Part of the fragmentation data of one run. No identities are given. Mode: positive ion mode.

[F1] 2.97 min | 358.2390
70.065 4
96.081 4
97.065 4
100.112 43
101.116 4
114.092 100
115.092 5
125.062 4
132.107 4
196.171 16
196.185 4
209.167 12
209.179 4
210.150 10
213.190 12
213.200 25
227.170 11
227.181 7
228.159 41
228.173 8
229.158 4
230.220 4
245.186 25
246.188 4
322.246 13
340.260 19
341.229 5
341.243 25

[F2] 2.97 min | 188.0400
77.039 5
85.045 6
91.050 7
104.046 19
104.053 40
105.056 7
105.077 12
115.049 24
115.056 100
116.049 18
116.055 12
118.065 15
119.078 8
121.078 14
133.051 7
140.048 12
142.064 56
143.069 10
144.044 12
144.075 5
147.077 5
154.079 4
158.094 6
160.079 19
170.061 12
171.097 5
171.104 8
173.107 24

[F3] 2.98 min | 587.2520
86.097 25
113.112 9
120.080 23
130.053 25
141.101 85
142.107 9
146.057 18
148.061 23
148.076 20
187.068 9
188.153 9
233.164 29
259.145 45
282.108 12
293.110 27
293.126 34
322.115 8
328.146 13
350.177 11
354.198 9
406.198 100
407.189 9
407.205 13
425.099 9
515.285 8
551.208 9
566.756 12
587.251 21

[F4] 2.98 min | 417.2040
72.086 24
86.098 12
96.055 11
99.046 10
108.094 12
114.094 11
116.104 11
116.114 17
120.093 15
135.076 17
143.117 10
147.042 10
155.077 10
156.144 14
160.073 15
163.085 19
171.160 22
177.050 12
177.102 100
185.171 16
201.120 10
216.975 12
223.135 14
288.159 10
316.200 17
359.917 9
373.217 12
400.204 9

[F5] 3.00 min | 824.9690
126.053 9
128.068 22
168.063 12
170.077 39
170.089 15
183.058 5
186.076 8
188.095 100
189.094 15
204.086 19
206.119 6
210.075 13
218.068 30
386.216 14
403.141 9
405.147 28
405.166 8
406.156 10
421.146 42
423.165 10
463.159 14
463.175 6
608.229 44
609.223 7
609.242 6
650.231 6
651.245 10
718.225 7

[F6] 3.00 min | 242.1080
69.074 13
79.056 9
81.065 12
81.072 38
82.064 12
83.021 12
83.080 13
85.024 9
113.065 14
114.092 100
116.044 16
117.071 8
122.056 10
123.036 8
124.074 17
125.076 17
135.117 11
144.068 11
149.102 9
150.111 17
157.078 21
165.042 10
172.033 13
172.091 16
174.145 10
186.086 11
214.148 12
217.008 11

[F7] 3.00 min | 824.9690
126.060 15
128.071 15
162.085 8
170.081 79
188.090 100
188.098 43
189.094 13
308.107 7
350.148 9
371.168 8
373.169 10
405.141 10
409.182 8
421.148 47
447.144 9
463.147 13
463.164 9
501.170 9
566.215 9
592.601 7
608.223 28
608.247 16
633.221 8
650.234 37
651.228 9
658.287 7
681.148 8
732.210 9

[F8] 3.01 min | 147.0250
65.039 15
65.046 12
77.034 14
77.039 60
91.050 21
91.057 11
92.049 100
93.055 8
102.030 47
102.040 41
104.048 27
104.054 23
105.064 23
106.073 10
117.065 9
119.062 15
120.046 40
121.057 41
128.061 25
129.053 30
130.030 99
130.059 19
130.073 8
131.057 21
131.064 18
132.069 8
132.078 40
133.057 8

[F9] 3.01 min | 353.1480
114.092 18
120.083 15
125.070 12
126.095 14
137.097 10
144.046 13
181.071 12
189.091 10
191.098 11
192.106 22
196.132 14
213.128 13
214.095 10
223.035 17
223.056 10
223.099 11
234.120 14
263.143 14
277.094 12
281.151 100
282.142 10
291.181 11
293.131 11
293.150 23
294.157 15
335.150 15
336.155 13
337.182 11

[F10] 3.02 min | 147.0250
65.037 7
65.043 15
77.040 12
79.058 13
82.064 7
91.053 45
91.062 18
92.051 100
102.029 17
102.036 94
102.120 7
104.049 30
105.965 12
106.069 9
107.049 8
117.070 19
118.066 24
120.042 33
120.080 7
129.041 13
130.030 87
131.033 7
131.044 7
131.060 22
131.072 30
132.066 25
132.076 31
145.079 23

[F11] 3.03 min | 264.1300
84.050 26
107.086 24
115.074 52
115.082 17
119.086 23
122.066 17
133.090 30
134.095 78
134.104 27
135.081 18
135.105 100
146.100 17
150.091 20
151.036 17
162.047 22
162.090 16
162.096 36
163.098 33
164.107 17
167.088 47
172.110 33
176.109 55
176.117 16
176.135 23
180.102 18
187.139 17
200.142 21
246.150 26

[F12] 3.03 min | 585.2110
96.048 8
120.083 6
120.090 6
121.089 4
124.039 16
146.052 3
146.059 3
151.059 4
167.072 4
208.074 3
221.091 100
221.113 11
222.090 6
222.100 17
226.156 3
241.080 4
243.114 67
244.112 11
244.126 4
261.189 5
269.091 33
270.099 5
296.171 3
344.124 71
345.133 6
396.076 3
463.182 6
555.205 4

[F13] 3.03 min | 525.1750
96.043 17
96.051 23
120.078 41
120.084 65
124.035 19
124.042 34
125.049 10
140.991 8
146.063 30
164.070 8
169.136 8
192.167 9
200.154 10
221.091 100
222.095 12
243.052 8
243.110 26
243.120 22
244.117 11
267.174 8
269.095 54
270.092 12
333.154 12
340.217 10
378.229 10
393.164 9
426.675 8
525.167 35

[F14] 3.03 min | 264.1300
91.053 23
95.091 31
105.073 21
132.083 23
134.095 42
134.101 20
135.103 43
146.098 40
151.097 25
158.100 42
163.098 25
165.040 33
166.090 30
167.088 24
172.114 69
176.107 100
179.100 34
182.090 54
187.135 38
190.118 37
190.130 35
204.105 32
204.136 22
217.115 41
218.121 23
218.158 31
246.150 30
246.159 27

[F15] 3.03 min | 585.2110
96.049 5
120.070 5
120.079 9
120.086 6
124.039 13
124.092 7
146.058 7
151.046 3
221.091 100
222.096 18
243.111 53
244.122 9
266.135 4
270.090 4
278.197 5
293.159 5
327.210 4
344.124 68
344.149 5
345.117 5
345.136 11
404.234 3
426.266 5
466.221 4
496.173 3
549.247 4
568.259 5
578.976 3

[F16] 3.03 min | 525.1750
112.040 12
120.080 89
120.087 43
121.085 12
124.038 83
124.046 39
136.074 19
146.056 44
146.064 35
165.064 16
201.121 18
221.089 100
221.097 69
236.109 12
243.100 12
243.120 24
243.293 14
247.128 17
269.096 30
270.121 12
331.096 21
335.097 19
376.131 13
379.103 19
420.876 24
424.123 19
489.233 13
525.178 41

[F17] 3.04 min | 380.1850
120.053 31
129.066 30
129.105 41
130.056 28
147.051 49
158.095 27
174.072 43
175.123 22
177.103 36
206.046 45
213.109 26
220.103 22
222.065 24
232.168 59
235.194 26
238.118 24
245.194 24
252.201 30
257.085 22
260.147 23
263.138 59
266.175 44
266.184 100
267.198 32
280.137 26
281.154 44
319.212 27
363.165 27

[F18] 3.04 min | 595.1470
325.073 53
337.075 19
349.066 13
355.089 26
373.082 11
379.080 35
391.089 13
403.082 15
409.093 83
421.075 12
421.094 20
427.101 83
435.106 10
439.092 17
439.107 42
440.096 15
457.117 100
458.112 24
481.116 16
481.133 11
499.117 16
499.140 11
523.116 15
523.138 25
541.125 19
541.145 31
559.140 17
577.157 24

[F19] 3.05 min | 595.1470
325.071 69
337.070 13
355.072 13
355.086 11
379.086 100
391.080 15
404.092 15
409.094 71
410.095 13
421.093 41
422.100 13
427.087 24
427.110 61
439.106 39
457.108 80
457.123 59
458.113 35
475.127 11
481.111 20
481.128 11
499.125 23
505.105 11
505.126 13
511.123 20
523.126 19
541.134 26
559.140 12
559.157 12

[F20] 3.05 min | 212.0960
55.054 12
79.059 15
81.050 17
83.088 8
84.045 26
84.052 11
84.083 11
85.027 44
85.032 44
94.071 8
95.014 18
102.051 12
109.031 9
110.080 8
122.931 8
123.093 20
124.009 10
124.904 9
128.062 12
130.049 100
131.084 24
136.015 12
137.111 11
149.015 13
156.087 8
170.106 15
176.102 34
178.050 10

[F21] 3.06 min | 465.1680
123.056 25
126.062 37
127.085 30
144.109 40
153.101 25
160.071 30
174.151 43
212.096 31
212.174 32
221.015 30
224.146 32
269.092 29
289.154 25
303.052 32
316.172 35
317.133 43
332.180 29
347.199 25
382.244 40
385.149 34
393.246 100
405.244 31
405.259 58
406.678 37
407.181 26
407.195 33
408.201 28
448.214 49

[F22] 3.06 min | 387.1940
96.055 42
98.072 30
114.096 42
118.064 37
118.072 62
120.066 29
120.083 28
129.096 36
132.094 30
135.081 30
155.089 28
160.070 100
163.089 61
164.086 34
168.081 40
170.065 31
177.089 54
177.101 32
193.117 36
210.153 33
224.128 28
226.144 29
232.151 58
248.109 36
251.169 45
273.201 39
286.178 47
382.126 33

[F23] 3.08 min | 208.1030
79.056 2
81.007 4
81.057 2
84.960 22
91.055 4
105.035 2
106.067 3
107.073 100
108.043 2
108.078 10
108.090 2
122.092 3
123.101 3
131.083 4
136.069 2
137.080 3
137.089 3
138.090 2
148.121 3
150.090 3
162.129 2
163.086 3
167.977 3
174.092 3

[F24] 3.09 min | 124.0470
77.039 100
78.039 7
78.045 5
79.056 29
106.066 33

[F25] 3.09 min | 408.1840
84.061 9
101.114 11
119.094 9
129.107 15
131.097 11
142.070 25
179.106 12
200.111 14
201.108 12
215.085 11
236.135 9
238.032 22
239.109 10
239.161 13
262.162 17
273.110 36
280.164 100
280.176 52
281.068 12
281.163 19
281.176 22
291.148 11
305.113 14
313.087 9
348.192 16
390.188 12
391.071 12
408.181 49

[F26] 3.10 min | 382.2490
83.084 14
83.091 12
100.113 100
102.059 8
111.083 5
116.076 3
128.068 4
137.065 4
144.069 5
147.075 4
147.115 5
155.123 3
173.126 5
180.082 5
185.095 4
187.080 3
196.147 4
208.127 3
231.137 3
235.074 6
246.151 6
276.170 4
281.135 3
323.104 5
323.221 3
336.206 5
365.134 4
365.167 4

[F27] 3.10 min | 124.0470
51.025 4
77.037 100
77.042 57
78.040 3
79.055 50
80.050 2
106.065 71
122.065 3

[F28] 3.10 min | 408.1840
94.068 10
99.059 8
129.060 8
130.165 16
157.079 9
158.112 9
174.049 8
195.002 16
215.146 13
232.069 8
236.120 12
236.129 12
239.070 9
247.081 9
253.956 8
254.135 8
268.081 10
275.138 17
279.157 13
280.164 100
281.188 11
314.146 11
316.141 9
364.218 22
391.113 10
391.162 11
392.226 13
408.181 14

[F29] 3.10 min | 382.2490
74.063 8
83.085 18
86.094 8
91.058 12
98.979 6
100.111 100
100.117 44
101.120 17
110.069 6
129.069 6
147.083 5
150.095 8
155.066 8
157.121 13
172.035 9
176.070 5
209.108 6
233.106 7
240.088 6
255.084 7
270.994 6
271.040 6
274.200 8
285.098 7
294.180 7
296.020 7
318.195 7
322.076 8

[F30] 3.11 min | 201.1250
92.048 10
94.033 6
98.080 5
101.037 8
115.053 5
116.062 7
117.036 5
118.073 7
129.050 7
130.069 19
131.058 33
131.066 26
131.081 7
131.094 6
133.043 6
143.028 6
144.082 8
145.091 7
154.092 6
155.059 7
156.070 7
158.096 8
171.054 13
174.053 8
174.062 10
175.034 100
187.104 5
187.112 5

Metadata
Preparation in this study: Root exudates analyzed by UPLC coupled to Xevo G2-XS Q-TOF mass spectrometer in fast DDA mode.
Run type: pooled QC
Dataset: CoverCrop RootExudates LCMS/MS DDA
Tags: cover crops
